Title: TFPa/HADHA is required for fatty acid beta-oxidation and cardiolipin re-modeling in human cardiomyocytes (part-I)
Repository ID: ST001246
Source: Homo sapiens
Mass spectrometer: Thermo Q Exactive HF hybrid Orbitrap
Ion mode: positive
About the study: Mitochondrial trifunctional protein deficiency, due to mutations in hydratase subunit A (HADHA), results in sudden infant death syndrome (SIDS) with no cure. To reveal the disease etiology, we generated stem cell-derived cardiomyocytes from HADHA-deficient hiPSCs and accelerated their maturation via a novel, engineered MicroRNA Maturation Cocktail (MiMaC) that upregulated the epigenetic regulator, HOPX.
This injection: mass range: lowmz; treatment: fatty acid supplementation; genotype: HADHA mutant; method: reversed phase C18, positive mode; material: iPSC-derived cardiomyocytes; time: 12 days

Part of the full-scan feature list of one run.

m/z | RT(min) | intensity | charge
666.3331 | 0.53 | 1.0e6 | 1
360.2742 | 0.54 | 1.6e6 | 1
384.2744 | 0.54 | 3.1e5 | -
324.2167 | 0.54 | 2.9e6 | 1
273.2535 | 0.54 | 1.8e6 | 1
268.1935 | 0.54 | 1.4e6 | 1
250.1776 | 0.54 | 1.2e6 | 1
502.2797 | 0.54 | 3.3e5 | 1
125.9862 | 0.54 | 3.1e5 | -
167.0127 | 0.54 | 2.5e5 | -
446.2171 | 0.55 | 2.9e6 | 1
451.1724 | 0.55 | 1.4e6 | 1
429.1905 | 0.55 | 1.3e6 | 1
467.1467 | 0.55 | 8.2e5 | 1
290.0744 | 0.55 | 4.7e5 | -
257.1680 | 0.55 | 4.2e5 | -
261.1096 | 0.55 | 3.3e5 | -
283.1803 | 0.55 | 3.3e5 | -
163.0752 | 0.55 | 2.9e5 | -
366.2635 | 0.55 | 2.6e5 | 1
284.1851 | 0.55 | 2.6e5 | -
473.2278 | 0.55 | 2.5e5 | -
239.1278 | 0.55 | 2.4e5 | -
292.0726 | 0.55 | 2.3e5 | -
504.2591 | 0.55 | 2.3e5 | 1
476.2286 | 0.56 | 3.3e5 | 1
292.1752 | 0.56 | 2.8e5 | -
368.2794 | 0.57 | 7.1e5 | 1
273.0908 | 0.57 | 6.7e5 | -
340.2481 | 0.57 | 5.3e5 | 1
244.2272 | 0.57 | 2.5e5 | -
220.9342 | 0.57 | 2.4e5 | -
404.2065 | 0.58 | 2.5e6 | 1
387.1800 | 0.58 | 1.8e6 | 1
301.1407 | 0.58 | 1.3e6 | 1
342.2638 | 0.58 | 7.5e5 | 1
345.2035 | 0.58 | 4.2e5 | 1
135.0802 | 0.58 | 3.2e5 | -
305.2108 | 0.58 | 2.7e5 | -
490.2420 | 0.58 | 2.2e5 | 1
297.1329 | 0.58 | 5.4e5 | -
300.1442 | 0.58 | 4.0e5 | -
267.1854 | 0.60 | 1.2e6 | -
386.2895 | 0.60 | 1.2e6 | -
192.1382 | 0.60 | 4.7e5 | -
851.3971 | 0.61 | 3.0e6 | -
488.2999 | 0.61 | 2.7e6 | 1
135.0803 | 0.61 | 1.4e6 | -
397.2007 | 0.61 | 1.2e6 | -
295.1173 | 0.61 | 8.7e5 | -
474.2844 | 0.61 | 8.3e5 | -
483.2485 | 0.61 | 6.4e5 | -
501.2958 | 0.61 | 3.6e5 | -
458.2531 | 0.61 | 2.9e5 | -
543.3064 | 0.61 | 2.5e5 | -
299.1485 | 0.61 | 2.3e5 | -
534.3056 | 0.62 | 2.8e6 | 1
511.2297 | 0.62 | 1.6e6 | 1
489.2478 | 0.62 | 6.3e5 | -
343.2954 | 0.62 | 3.0e5 | -
401.1955 | 0.62 | 1.1e6 | -
431.2059 | 0.62 | 6.9e5 | -
447.2566 | 0.62 | 6.7e5 | -
225.1959 | 0.63 | 2.5e6 | -
141.0003 | 0.63 | 1.9e6 | -
158.1538 | 0.63 | 6.5e5 | -
214.1017 | 0.63 | 6.3e5 | -
393.2856 | 0.63 | 6.0e5 | -
340.2482 | 0.63 | 4.9e5 | -
263.0815 | 0.63 | 2.8e5 | -
278.8930 | 0.63 | 2.6e5 | -
269.2018 | 0.64 | 5.9e5 | -
473.2641 | 0.66 | 1.3e6 | -
868.3733 | 0.66 | 1.1e6 | -
120.0891 | 0.66 | 3.1e6 | -
474.2843 | 0.66 | 2.9e6 | -
133.0650 | 0.66 | 2.9e6 | -
421.5207 | 0.66 | 2.1e6 | -
458.2530 | 0.66 | 1.9e6 | -
405.1162 | 0.66 | 1.3e6 | -
211.6126 | 0.67 | 2.8e6 | -
147.0649 | 0.67 | 2.8e6 | -
211.8576 | 0.67 | 2.6e6 | -
878.5785 | 0.67 | 1.3e6 | -
263.1277 | 0.68 | 1.4e6 | -
279.1222 | 0.68 | 1.2e6 | -
867.3695 | 0.68 | 2.8e6 | -
489.3043 | 0.69 | 2.3e6 | -
474.2611 | 0.69 | 8.8e5 | -
387.1933 | 0.70 | 2.9e6 | -
501.2960 | 0.70 | 9.7e5 | -
570.3168 | 0.71 | 6.0e5 | -
462.2491 | 0.72 | 7.5e5 | -
438.3210 | 0.73 | 2.0e6 | -
241.1732 | 0.73 | 1.7e6 | -
490.2798 | 0.73 | 9.7e5 | -
272.2582 | 0.73 | 8.4e5 | -
413.1954 | 0.73 | 5.3e5 | 1
124.0870 | 0.73 | 4.2e5 | -
213.1847 | 0.73 | 3.1e5 | -
227.2004 | 0.73 | 2.6e5 | -
244.2636 | 0.73 | 2.4e5 | -
860.4212 | 0.74 | 2.1e6 | 1
472.3055 | 0.74 | 1.5e6 | -
888.4524 | 0.74 | 8.4e5 | 1
530.3474 | 0.74 | 7.1e5 | 1
488.2646 | 0.74 | 4.6e5 | -
486.3215 | 0.74 | 4.3e5 | -
566.3107 | 0.74 | 3.7e5 | -
451.2089 | 0.74 | 1.1e6 | -
440.3375 | 0.74 | 4.7e5 | -
397.3138 | 0.74 | 3.2e5 | -
231.1590 | 0.74 | 2.9e5 | -
141.0004 | 0.75 | 2.1e6 | 1
216.0940 | 0.75 | 4.0e5 | -
149.0233 | 0.76 | 2.8e6 | -
129.1022 | 0.77 | 4.0e5 | -
278.8933 | 0.77 | 2.3e5 | -
166.0975 | 0.77 | 4.6e5 | -
414.3212 | 0.80 | 9.9e5 | 1
144.9821 | 0.82 | 3.6e5 | -
268.1939 | 0.83 | 1.3e6 | -
331.2167 | 0.83 | 6.5e5 | 1
860.4213 | 0.83 | 6.4e5 | 1
888.4529 | 0.83 | 4.1e5 | 1
125.9863 | 0.83 | 2.5e5 | -
414.2406 | 0.83 | 2.8e5 | -
865.3763 | 0.83 | 2.1e5 | 1
288.9218 | 0.83 | 2.1e5 | -
396.3108 | 0.85 | 1.9e6 | 1
233.1116 | 0.85 | 3.0e5 | -
440.3370 | 0.87 | 1.4e6 | 1
334.2950 | 0.87 | 2.9e5 | 1
152.0473 | 0.88 | 4.3e5 | -
298.2741 | 0.88 | 3.7e5 | 1
468.3085 | 0.88 | 2.5e5 | 1
464.3370 | 0.90 | 6.9e5 | 1
198.1766 | 0.90 | 2.2e5 | -
329.1535 | 0.92 | 2.8e5 | 1
304.2999 | 0.93 | 2.8e5 | -
220.9343 | 0.93 | 2.7e5 | -
396.3107 | 0.94 | 1.8e6 | 1
479.2402 | 0.94 | 6.3e5 | 1
501.2958 | 0.94 | 3.2e5 | -
544.3632 | 0.94 | 3.1e5 | 1
374.2688 | 0.94 | 2.3e5 | -
457.2583 | 0.94 | 2.8e6 | 1
474.2849 | 0.94 | 2.0e6 | 1
446.3263 | 0.94 | 6.8e5 | 1
344.2584 | 0.94 | 5.0e5 | 1
316.2270 | 0.95 | 6.6e5 | 1
700.4782 | 0.96 | 2.3e5 | 1
294.2063 | 0.97 | 1.7e6 | 1
322.2375 | 0.97 | 8.2e5 | 1
221.1171 | 0.97 | 4.1e5 | -
364.2845 | 0.97 | 2.6e5 | -
414.2276 | 0.98 | 2.8e5 | 1
355.1903 | 1.00 | 6.6e5 | 1
372.2167 | 1.00 | 6.2e5 | 1
442.2948 | 1.00 | 3.1e5 | 1
400.2480 | 1.00 | 2.3e5 | 1
466.3526 | 1.00 | 1.3e6 | 1
422.3736 | 1.00 | 1.1e6 | 1
494.3239 | 1.01 | 3.5e5 | 1
544.3397 | 1.02 | 7.3e5 | 1
267.1721 | 1.02 | 2.2e5 | -
316.3209 | 1.04 | 7.6e5 | 1
520.3396 | 1.04 | 5.8e5 | 1
502.2927 | 1.05 | 3.4e5 | 1
318.3001 | 1.07 | 8.5e5 | 1
846.4422 | 1.08 | 3.2e5 | 1
149.0233 | 1.08 | 3.2e6 | -
313.1432 | 1.08 | 6.3e5 | 1
358.2011 | 1.08 | 6.0e5 | 1
874.4739 | 1.08 | 3.0e5 | -
482.3240 | 1.08 | 2.5e5 | -
335.1252 | 1.08 | 2.3e5 | -
300.2896 | 1.09 | 4.3e5 | -
544.3394 | 1.09 | 2.3e5 | -
163.1328 | 1.10 | 2.7e6 | -
259.1473 | 1.10 | 4.0e5 | -
214.0800 | 1.11 | 8.1e5 | -
214.1017 | 1.11 | 6.5e5 | -
268.1938 | 1.12 | 2.6e6 | -
307.2169 | 1.12 | 4.0e5 | 1
371.2492 | 1.12 | 3.3e5 | 1
184.0995 | 1.12 | 6.8e5 | 1
520.3396 | 1.12 | 5.4e5 | 1
185.1074 | 1.12 | 2.7e5 | -
466.2926 | 1.13 | 9.0e5 | 1
316.3209 | 1.13 | 6.6e5 | 1
472.3419 | 1.13 | 4.4e5 | 1
488.2747 | 1.13 | 2.3e5 | -
284.2947 | 1.14 | 1.2e6 | 1
572.3347 | 1.15 | 6.6e5 | 1
466.3527 | 1.15 | 3.2e5 | 1
298.3469 | 1.16 | 4.0e5 | 1
398.3057 | 1.16 | 2.2e5 | -
144.9821 | 1.17 | 2.9e5 | -
399.2504 | 1.17 | 2.7e5 | -
282.2790 | 1.18 | 3.0e6 | 1
386.3263 | 1.18 | 9.5e5 | 1
851.3981 | 1.18 | 2.4e5 | 1
530.2877 | 1.20 | 1.5e6 | 1
552.2698 | 1.20 | 3.0e5 | 1
247.2268 | 1.20 | 7.1e5 | 1
264.2531 | 1.20 | 3.7e5 | -
292.2844 | 1.20 | 2.5e5 | -
124.0870 | 1.22 | 3.7e5 | -
488.2746 | 1.23 | 1.7e6 | 1
510.2566 | 1.23 | 8.7e5 | 1
418.3525 | 1.23 | 4.5e5 | 1
340.2303 | 1.23 | 2.7e5 | -
449.1850 | 1.23 | 1.1e6 | 1
395.2767 | 1.23 | 4.0e5 | 1
494.2430 | 1.23 | 3.4e5 | 1
468.3682 | 1.23 | 3.3e5 | 1
568.2153 | 1.23 | 2.3e5 | -
518.3214 | 1.23 | 2.2e5 | 1
300.9922 | 1.23 | 2.1e5 | -
198.1767 | 1.24 | 2.4e5 | -
471.3793 | 1.26 | 3.4e5 | 1
124.0870 | 1.27 | 3.7e5 | -
398.3264 | 1.27 | 3.0e6 | 1
474.3577 | 1.29 | 1.1e6 | 1
129.1022 | 1.30 | 4.5e5 | -
412.3420 | 1.31 | 4.2e5 | 1
327.1523 | 1.31 | 4.4e5 | 1
468.3683 | 1.32 | 5.0e5 | 1
324.2872 | 1.32 | 4.8e5 | 1
302.3052 | 1.33 | 1.2e6 | 1
285.1612 | 1.33 | 3.2e5 | -
124.0824 | 1.35 | 7.6e5 | -
576.2801 | 1.35 | 6.0e5 | 1
586.3095 | 1.35 | 3.0e5 | 1
580.2919 | 1.35 | 2.7e5 | -
471.3788 | 1.35 | 2.7e5 | -
698.3583 | 1.35 | 2.2e5 | -
124.0870 | 1.37 | 4.2e5 | -
544.3373 | 1.38 | 2.8e5 | 1
332.3311 | 1.38 | 8.1e5 | 1
454.2926 | 1.38 | 4.8e5 | 1
395.2769 | 1.38 | 3.3e5 | -
330.3365 | 1.39 | 5.7e5 | 1
284.2946 | 1.47 | 2.5e5 | -
375.3215 | 1.48 | 9.4e5 | 1
352.2464 | 1.48 | 2.7e5 | 1
170.1174 | 1.48 | 2.6e5 | -
228.2322 | 1.49 | 2.6e5 | -
544.3372 | 1.50 | 4.8e5 | 1
131.1628 | 1.52 | 4.8e5 | -
360.2531 | 1.53 | 4.8e5 | 1
304.2482 | 1.53 | 2.6e5 | -
480.3447 | 1.54 | 2.0e6 | 1
480.3089 | 1.54 | 6.8e5 | 1
532.3372 | 1.54 | 2.5e5 | 1
546.3997 | 1.54 | 2.1e5 | 1
590.4258 | 1.54 | 2.1e5 | -
330.2426 | 1.58 | 5.5e5 | 1
286.3103 | 1.58 | 4.5e5 | 1
163.1328 | 1.59 | 2.7e6 | -
375.3214 | 1.60 | 8.2e5 | 1
482.2620 | 1.60 | 3.5e5 | 1
172.1331 | 1.60 | 3.5e5 | -
352.2463 | 1.60 | 2.2e5 | 1
438.2975 | 1.61 | 2.5e6 | 1
482.3602 | 1.61 | 1.0e6 | 1
304.2998 | 1.61 | 6.4e5 | 1
402.3580 | 1.61 | 2.4e5 | -
476.3734 | 1.64 | 2.1e6 | 1
538.3502 | 1.64 | 2.7e5 | 1
470.3841 | 1.64 | 3.6e5 | 1
131.1623 | 1.65 | 6.6e5 | -
441.3295 | 1.66 | 2.6e5 | 2
450.3576 | 1.67 | 1.1e6 | 1
326.3780 | 1.67 | 9.2e5 | 1
558.3190 | 1.67 | 3.0e5 | 1
419.3162 | 1.67 | 2.7e5 | 2
776.5730 | 1.67 | 2.6e5 | 1
548.3715 | 1.67 | 2.4e5 | 1
414.3576 | 1.67 | 2.9e5 | 1
732.5468 | 1.67 | 2.3e5 | 1
590.2959 | 1.68 | 5.8e5 | 1
127.5862 | 1.68 | 5.6e5 | -
127.5892 | 1.68 | 3.9e5 | -
600.3249 | 1.68 | 2.6e5 | 1
688.5205 | 1.69 | 2.6e5 | 1
506.3605 | 1.70 | 3.6e5 | 1
346.2395 | 1.71 | 2.9e5 | -
477.3534 | 1.71 | 6.2e5 | 1
600.4678 | 1.71 | 2.4e5 | 1
228.1959 | 1.72 | 4.5e5 | 1
454.2775 | 1.72 | 3.3e5 | -
556.4417 | 1.72 | 3.2e5 | 1
468.3892 | 1.73 | 2.7e5 | 1
512.4156 | 1.73 | 2.4e5 | 1
424.3632 | 1.74 | 2.4e5 | -
464.3135 | 1.75 | 1.0e6 | 1
508.3760 | 1.75 | 6.1e5 | 1
508.2773 | 1.75 | 2.3e5 | 1
486.2955 | 1.76 | 2.9e5 | 1
452.3732 | 1.78 | 1.6e6 | -
414.3576 | 1.79 | 6.1e5 | 1
600.4684 | 1.80 | 2.4e5 | 1
556.4420 | 1.82 | 3.8e5 | 1
156.1131 | 1.82 | 8.1e5 | -
512.4156 | 1.82 | 4.5e5 | 1
129.1022 | 1.83 | 4.6e5 | -
468.3894 | 1.83 | 4.6e5 | 1
452.3733 | 1.84 | 1.6e6 | 1
424.3632 | 1.84 | 4.3e5 | 1
336.3259 | 1.84 | 2.9e5 | 1
380.3368 | 1.84 | 2.8e5 | 1
336.3108 | 1.85 | 3.1e5 | 1
415.3891 | 1.89 | 2.7e5 | 1
163.1328 | 1.90 | 2.9e6 | -
141.0004 | 1.90 | 2.0e6 | 1
524.3710 | 1.91 | 2.9e6 | 1
546.3527 | 1.91 | 2.5e5 | 1
401.2661 | 1.93 | 2.9e6 | 1
529.3570 | 1.93 | 5.1e5 | 1
427.3611 | 1.93 | 4.5e5 | -
417.2399 | 1.93 | 2.3e5 | 1
141.0003 | 1.95 | 2.2e6 | -
463.1304 | 1.95 | 3.0e5 | 1
480.1570 | 1.95 | 2.3e5 | 1
403.3527 | 1.97 | 1.4e6 | 1
228.1958 | 1.97 | 1.0e6 | 1
380.2776 | 1.97 | 6.0e5 | -
226.1801 | 1.97 | 4.3e5 | 1
270.2426 | 1.97 | 2.3e5 | -
470.3502 | 1.98 | 2.6e5 | 2
426.3242 | 1.99 | 3.3e5 | -
377.2660 | 2.00 | 4.9e5 | 1
387.0111 | 2.00 | 2.6e5 | -
426.3575 | 2.00 | 1.8e6 | 1
198.1766 | 2.00 | 2.6e5 | -
448.3367 | 2.01 | 3.7e5 | 2
401.2661 | 2.02 | 6.0e5 | 1
790.5888 | 2.03 | 3.0e5 | 1
141.0003 | 2.04 | 2.0e6 | -
131.1623 | 2.05 | 7.0e5 | -
746.5624 | 2.05 | 3.2e5 | 1
360.3621 | 2.05 | 2.6e5 | -
403.3528 | 2.06 | 1.6e6 | 1
325.2202 | 2.06 | 9.0e5 | -
200.1644 | 2.06 | 7.3e5 | -
300.2896 | 2.06 | 4.9e5 | 1
702.5363 | 2.06 | 3.5e5 | 1
198.1488 | 2.06 | 3.0e5 | -
402.3325 | 2.06 | 2.2e5 | 1
658.5100 | 2.07 | 4.0e5 | 1
570.4573 | 2.07 | 3.7e5 | 1
604.3114 | 2.08 | 6.4e5 | 1
131.0901 | 2.08 | 5.9e5 | -
614.4836 | 2.08 | 3.9e5 | 1
131.0932 | 2.08 | 3.9e5 | -
614.3405 | 2.08 | 3.0e5 | 1
452.3733 | 2.08 | 3.0e5 | 1
662.2701 | 2.08 | 2.5e5 | 1
699.3897 | 2.09 | 2.5e5 | 1
358.3678 | 2.10 | 1.6e6 | 1
244.1908 | 2.11 | 3.3e5 | -
526.4302 | 2.11 | 3.1e5 | 1
228.1958 | 2.12 | 7.6e5 | 1
478.3890 | 2.12 | 5.8e5 | 1
141.0003 | 2.13 | 2.2e6 | -
504.3057 | 2.14 | 7.5e5 | 1
198.1766 | 2.14 | 2.2e5 | -
482.3239 | 2.14 | 3.1e6 | 1
438.3787 | 2.14 | 4.6e5 | 1
526.2878 | 2.14 | 4.6e5 | 1
394.3526 | 2.14 | 3.7e5 | 1
350.3263 | 2.15 | 2.2e5 | 1
548.3005 | 2.17 | 2.4e6 | 1
531.2740 | 2.17 | 2.1e6 | 1
618.3787 | 2.17 | 1.5e6 | 1
576.3318 | 2.17 | 1.3e6 | 1
156.1131 | 2.17 | 8.0e5 | -
632.3944 | 2.17 | 4.9e5 | 1
314.3416 | 2.19 | 6.8e5 | 1
230.1401 | 2.20 | 4.4e5 | -
135.0837 | 2.20 | 2.2e5 | -
526.4312 | 2.20 | 3.2e5 | 1
650.4390 | 2.20 | 2.4e5 | 1
403.3528 | 2.21 | 2.1e6 | 1
200.1644 | 2.21 | 1.4e6 | 1
380.2777 | 2.21 | 8.2e5 | 1
216.1592 | 2.21 | 4.7e5 | 1
222.1462 | 2.21 | 3.1e5 | -
402.3325 | 2.21 | 3.1e5 | 1
198.1488 | 2.21 | 3.0e5 | -
445.3997 | 2.21 | 2.2e5 | 1
550.3867 | 2.22 | 6.5e5 | 1
438.3788 | 2.23 | 8.3e5 | 1
482.4051 | 2.23 | 5.6e5 | 1
124.0870 | 2.23 | 4.2e5 | -
326.3053 | 2.23 | 2.4e5 | -
410.2622 | 2.25 | 1.2e6 | 1
394.3526 | 2.25 | 8.5e5 | 1
